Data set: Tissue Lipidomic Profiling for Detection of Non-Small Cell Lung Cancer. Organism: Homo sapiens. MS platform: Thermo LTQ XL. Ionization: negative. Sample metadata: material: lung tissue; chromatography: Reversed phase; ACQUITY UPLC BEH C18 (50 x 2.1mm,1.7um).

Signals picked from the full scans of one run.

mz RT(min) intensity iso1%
112.984 3.22 1.1e7 -
490.358 3.25 1.2e6 27
605.407 3.27 9.3e5 40
316.739 3.36 6.6e5 -
865.504 3.40 4.3e6 56
112.984 3.51 1.1e7 -
841.504 3.59 2.5e6 52
474.362 3.61 6.2e5 27
867.519 3.63 8.4e5 57
636.462 3.63 6.4e5 38
817.504 3.75 4.8e6 48
455.102 3.84 1.4e6 -
381.338 3.86 8.3e5 31
404.105 3.90 2.5e6 -
793.503 3.92 2.0e6 47
867.519 3.94 2.4e6 56
377.086 3.96 1.4e6 13
446.377 3.96 8.1e5 30
769.503 4.06 3.0e6 47
843.519 4.14 1.2e6 52
112.984 4.16 1.0e7 -
652.457 4.16 9.2e5 40
869.535 4.19 1.3e6 51
819.519 4.41 6.4e6 51
898.562 4.47 7.7e5 56
112.984 4.51 9.0e6 -
719.536 4.52 1.0e7 43
848.546 4.56 8.3e5 52
722.499 4.58 6.2e6 41
845.535 4.64 1.3e6 54
869.535 4.64 8.5e5 -
745.551 4.66 1.1e7 47
295.065 4.68 2.2e6 11
798.530 4.72 3.2e6 46
874.561 4.76 1.6e6 52
748.514 4.86 8.8e6 42
1151.707 4.88 1.7e6 69
775.533 4.91 3.6e6 27
112.984 4.97 7.7e6 -
279.089 4.99 1.6e7 10
278.093 4.99 3.6e6 -
249.079 4.99 1.6e6 -
265.074 4.99 1.4e6 -
217.048 5.01 2.7e7 7
244.067 5.01 4.2e6 -
573.418 5.01 4.1e6 39
133.013 5.01 2.0e6 -
340.130 5.01 1.2e6 -
572.422 5.01 1.1e6 -
953.597 5.01 7.3e5 -
446.348 5.01 6.2e5 -
371.136 5.03 1.6e7 15
341.125 5.03 5.2e6 13
565.432 5.03 4.0e6 41
248.960 5.03 6.4e5 -
771.519 5.05 1.7e8 47
881.519 5.05 1.2e8 52
795.519 5.05 4.6e7 49
745.503 5.05 2.6e7 43
786.508 5.05 1.9e7 44
112.984 5.05 1.7e7 -
769.503 5.05 1.4e7 42
793.503 5.05 1.4e7 49
295.064 5.05 1.0e7 10
806.498 5.05 1.0e7 -
871.550 5.05 1.0e7 53
710.477 5.05 9.7e6 41
383.353 5.05 9.5e6 29
832.512 5.05 8.6e6 -
847.550 5.05 7.1e6 49
845.534 5.05 6.1e6 43
760.492 5.05 4.7e6 51
370.140 5.05 4.6e6 -
531.350 5.05 3.5e6 40
455.102 5.05 3.2e6 -
869.533 5.05 3.1e6 54
744.497 5.05 3.0e6 -
235.063 5.05 2.1e6 -
843.518 5.05 2.0e6 46
743.487 5.05 1.8e6 -
163.060 5.05 1.7e6 -
933.550 5.05 1.6e6 49
719.488 5.05 1.6e6 -
1113.636 5.05 1.5e6 46
742.547 5.05 1.4e6 -
781.488 5.05 1.4e6 -
638.409 5.05 1.3e6 -
207.067 5.05 1.3e6 -
557.457 5.05 7.7e5 -
559.228 5.05 7.2e5 -
530.353 5.05 6.9e5 -
116.999 5.05 6.6e5 -
728.532 5.05 6.0e5 -
181.071 5.07 4.6e7 6
797.534 5.07 3.5e7 47
377.086 5.07 2.0e7 14
819.519 5.07 1.9e7 56
387.114 5.07 1.8e7 13
907.535 5.07 1.7e7 55
341.109 5.07 1.6e7 14
404.104 5.07 1.0e7 13
128.009 5.07 8.9e6 -
686.477 5.07 6.6e6 38
831.503 5.07 5.4e6 -
778.515 5.07 4.2e6 42
850.560 5.07 3.9e6 48
660.461 5.07 3.0e6 -
227.077 5.07 2.3e6 -
563.228 5.07 2.0e6 32
733.502 5.07 1.9e6 52
561.227 5.07 1.6e6 -
560.229 5.07 1.4e6 -
817.504 5.07 1.2e6 39
557.229 5.07 1.1e6 -
325.184 5.07 1.1e6 -
855.503 5.07 1.1e6 63
146.045 5.07 1.0e6 -
139.006 5.07 1.0e6 -
562.228 5.07 1.0e6 -
266.088 5.07 9.7e5 -
764.524 5.07 9.6e5 -
611.389 5.07 9.4e5 51
1128.625 5.07 8.8e5 -
765.527 5.07 8.7e5 -
725.470 5.07 8.1e5 -
115.919 5.07 7.4e5 -
805.489 5.07 7.3e5 -
790.540 5.07 7.1e5 -
550.424 5.07 7.0e5 -
732.520 5.07 6.6e5 -
531.174 5.07 6.5e5 -
311.169 5.07 6.2e5 -
121.028 5.07 5.9e5 -
736.493 5.09 2.6e7 47
800.545 5.09 4.1e6 -
918.573 5.09 1.3e6 -
1079.613 5.09 1.1e6 -
757.504 5.09 8.3e5 -
485.273 5.09 7.0e5 -
132.029 5.09 6.3e5 -
807.504 5.11 2.1e8 47
821.534 5.11 6.5e7 53
339.200 5.11 1.4e6 -
220.048 5.11 7.7e5 -
895.535 5.11 6.3e5 -
201.877 5.11 6.1e5 -
265.056 5.11 6.1e5 -
857.521 5.13 7.2e8 50
833.519 5.13 4.0e7 49
173.008 5.13 1.4e7 8
111.007 5.13 2.6e6 -
214.382 5.13 2.0e6 -
265.148 5.13 1.8e6 -
783.518 5.13 1.5e6 -
154.997 5.13 1.5e6 -
469.021 5.13 1.1e6 -
214.632 5.13 1.1e6 -
293.179 5.13 8.1e5 -
126.904 5.14 1.2e7 -
759.519 5.14 2.9e6 48
733.550 5.14 2.2e6 33
129.018 5.14 2.0e6 -
858.452 5.14 1.4e6 -
1032.400 5.14 7.1e5 -
883.535 5.16 1.2e8 54
231.931 5.16 5.1e6 -
187.941 5.16 3.0e6 -
325.078 5.16 1.8e6 23
955.538 5.16 1.5e6 54
1163.652 5.16 6.9e5 -
1035.400 5.18 9.8e5 44
1199.639 5.18 8.5e5 -
1033.402 5.18 7.5e5 101
732.482 5.18 6.6e5 -
191.019 5.22 4.1e7 7
693.472 5.22 1.9e6 44
873.564 5.24 1.5e6 59
308.984 5.24 8.1e5 -
910.552 5.26 1.4e6 33
782.498 5.28 1.2e6 40
826.561 5.30 3.4e6 46
719.488 5.32 2.7e6 39
132.019 5.34 7.3e5 -
812.547 5.38 6.0e5 44
381.085 5.41 1.3e6 -
801.549 5.57 2.0e6 27
762.531 5.57 1.4e6 40
758.499 5.63 7.9e5 41
224.803 5.63 6.5e5 -
788.547 5.65 1.2e6 45
850.561 5.69 1.0e7 53
745.503 5.69 2.4e6 -
133.013 5.70 7.3e5 -
290.069 5.70 6.7e5 -
371.137 5.72 2.3e6 15
876.577 5.78 1.4e6 56
295.065 5.86 1.2e6 12
112.984 5.88 5.7e6 -
554.479 5.88 1.5e6 36
544.450 5.88 8.0e5 27
859.535 5.90 1.6e7 48
622.467 5.90 2.6e6 38
738.509 5.90 8.2e5 47
747.567 5.95 4.7e7 44
750.530 5.95 4.0e7 44
885.549 5.95 3.7e6 50
797.534 5.95 1.9e6 45
687.543 5.95 1.1e6 36
773.535 5.97 2.2e7 52
808.513 5.97 1.6e6 46
772.522 5.97 1.6e6 -
815.554 5.97 8.3e5 51
871.534 5.99 8.2e6 53
784.514 5.99 1.7e6 45
747.519 6.01 7.0e6 45
843.540 6.01 1.9e6 59
897.550 6.01 8.7e5 59
648.483 6.03 5.9e6 39
570.466 6.03 2.0e6 50
597.485 6.03 1.8e6 40
112.984 6.05 6.1e6 -
580.495 6.05 3.2e6 39
869.556 6.05 1.9e6 55
906.617 6.09 6.8e5 53
796.519 6.09 6.0e5 -
746.513 6.11 1.5e6 -
826.562 6.13 4.2e7 50
762.508 6.13 1.6e7 46
852.577 6.21 9.7e6 52
720.498 6.21 4.9e6 49
788.524 6.23 5.5e6 48
847.534 6.23 7.7e5 -
112.984 6.24 5.3e6 -
834.566 6.28 7.0e5 57
909.551 6.30 6.8e6 55
776.546 6.32 5.1e7 46
799.550 6.32 1.1e6 -
859.535 6.34 9.0e6 50
133.013 6.36 6.7e5 -
834.530 6.42 2.6e7 -
112.984 6.42 5.1e6 -
133.013 6.42 6.5e5 -
802.562 6.44 4.6e7 49
878.592 6.44 9.7e5 48
764.547 6.46 1.0e6 40
112.984 6.48 5.1e6 -
810.527 6.48 1.2e6 -
744.564 6.51 9.9e5 43
835.535 6.55 2.9e7 47
830.583 6.55 1.6e6 24
809.519 6.55 1.2e6 -
873.550 6.55 6.8e5 50
749.582 6.57 4.2e6 51
885.552 6.69 1.0e8 52
688.493 6.71 2.1e6 -
738.509 6.73 1.3e7 47
911.566 6.73 3.4e6 53
721.503 6.73 1.3e6 -
568.495 6.73 9.0e5 -
689.497 6.76 8.7e5 -
764.522 6.78 1.1e7 47
810.567 6.84 5.5e6 50
913.573 6.84 6.2e5 -
761.582 6.86 6.8e5 59
764.549 6.88 5.6e6 40
828.576 6.90 1.0e7 50
760.514 6.90 3.4e6 41
836.583 6.92 1.1e6 48
797.534 6.92 6.1e5 55
746.514 6.96 2.2e7 75
810.530 6.96 8.9e6 51
861.551 7.00 1.4e7 50
790.563 7.00 3.8e6 47
772.529 7.02 3.8e6 -
840.576 7.02 1.2e6 56
736.551 7.02 5.9e5 53
714.509 7.07 7.2e6 45
773.534 7.07 3.8e6 -
740.524 7.13 6.5e6 44
760.551 7.13 6.5e5 44
812.582 7.15 6.8e6 51
838.597 7.21 4.5e6 53
786.566 7.23 6.5e5 53
112.984 7.32 3.9e6 -
816.577 7.36 1.7e6 52
217.048 7.36 6.8e5 -
854.592 7.38 4.2e6 55
279.089 7.38 9.6e5 -
878.592 7.40 2.4e6 57
762.566 7.44 1.2e6 48
786.530 7.46 7.3e6 47
788.582 7.52 8.9e5 59
880.605 7.54 8.3e5 49
371.136 7.59 8.2e5 15
1064.630 7.61 5.9e5 56
722.515 7.67 6.3e7 46
904.593 7.69 1.3e6 56
790.538 7.69 6.7e5 -
582.511 7.71 2.4e7 40
748.529 7.71 1.9e7 49
112.984 7.71 4.1e6 -
911.566 7.79 2.3e6 62
887.566 7.80 2.0e7 52
650.498 7.80 1.2e7 41
572.482 7.80 3.8e6 35
599.501 7.80 3.4e6 39
752.523 7.80 1.2e6 47
112.984 7.84 5.8e6 -
778.562 7.86 8.4e7 46
849.550 7.86 1.3e6 54
718.539 7.86 9.7e5 43
775.550 7.88 4.4e6 -
744.520 7.88 1.8e6 49
126.904 7.88 7.8e5 -
836.545 7.90 1.1e7 50
899.566 7.90 1.4e6 56
846.548 7.90 9.0e5 53
133.013 7.90 6.0e5 -
812.545 7.94 2.5e7 50
775.598 7.94 1.2e6 46
871.572 7.94 8.2e5 79
672.498 8.00 7.7e5 46
133.013 8.00 6.7e5 -
724.529 8.02 7.4e6 45
750.544 8.02 4.7e6 47
774.528 8.02 4.2e6 -
760.530 8.02 1.3e6 -
804.577 8.04 4.5e7 49
698.514 8.04 4.0e6 41
761.535 8.04 1.3e6 -
854.592 8.06 1.2e7 54
790.539 8.07 7.3e6 53
880.608 8.07 9.1e5 53
766.540 8.09 2.6e6 -
913.582 8.11 4.6e6 59
112.984 8.15 5.7e6 -
792.549 8.15 1.3e6 42
887.566 8.19 1.3e7 52
649.514 8.23 1.4e6 -
581.527 8.25 1.0e6 30
112.984 8.27 5.9e6 -
838.561 8.33 8.3e6 50
830.593 8.38 1.9e7 50
112.984 8.44 7.1e6 2
295.065 8.46 1.3e6 14
792.580 8.50 2.4e6 52
652.514 8.52 1.2e6 38
584.527 8.54 1.6e6 41
736.529 8.56 2.4e6 50
716.525 8.69 1.2e7 43
863.566 8.69 8.4e6 52
840.613 8.69 7.5e5 50
766.540 8.73 2.8e7 48
769.549 8.73 7.4e5 -
768.546 8.81 3.8e6 -
792.552 8.81 2.1e6 49
381.085 8.83 6.2e5 -
231.931 8.83 6.1e5 -
890.585 8.85 7.1e5 29
762.566 8.90 3.6e6 48
788.546 8.92 4.6e7 47
191.019 8.92 1.1e7 -
112.984 8.94 2.6e6 -
192.022 8.98 7.6e5 -
788.578 9.00 9.3e5 -
838.598 9.00 6.9e5 52
792.582 9.02 1.6e6 53
775.549 9.04 5.8e6 -
856.608 9.04 3.3e6 54
774.545 9.06 6.3e6 -
750.545 9.12 8.2e6 49
819.596 9.12 7.3e5 36
742.540 9.13 1.0e7 47
815.564 9.13 6.2e5 -
112.984 9.17 3.6e6 -
818.593 9.17 1.5e6 -
802.561 9.17 1.4e6 50
814.561 9.19 1.3e6 -
764.582 9.21 5.2e6 49
790.598 9.31 3.0e6 52
279.089 9.33 1.0e6 11
112.984 9.35 4.4e6 -
840.613 9.39 1.9e6 53
753.563 9.48 1.3e6 28
112.984 9.60 5.7e6 -
792.553 9.62 1.4e6 49
674.514 9.68 9.1e5 44
768.555 9.72 3.0e6 46
882.623 9.72 1.2e6 58
750.546 9.79 2.3e7 49
700.530 9.81 1.4e7 44
776.561 9.81 3.5e6 52
932.625 9.81 8.0e5 58
730.540 9.87 8.9e5 43
726.545 9.91 1.9e6 43
404.105 9.99 6.2e5 16
806.593 10.18 8.2e6 50
112.984 10.18 6.5e6 -
627.533 10.18 6.5e5 41
752.561 10.20 5.0e6 48
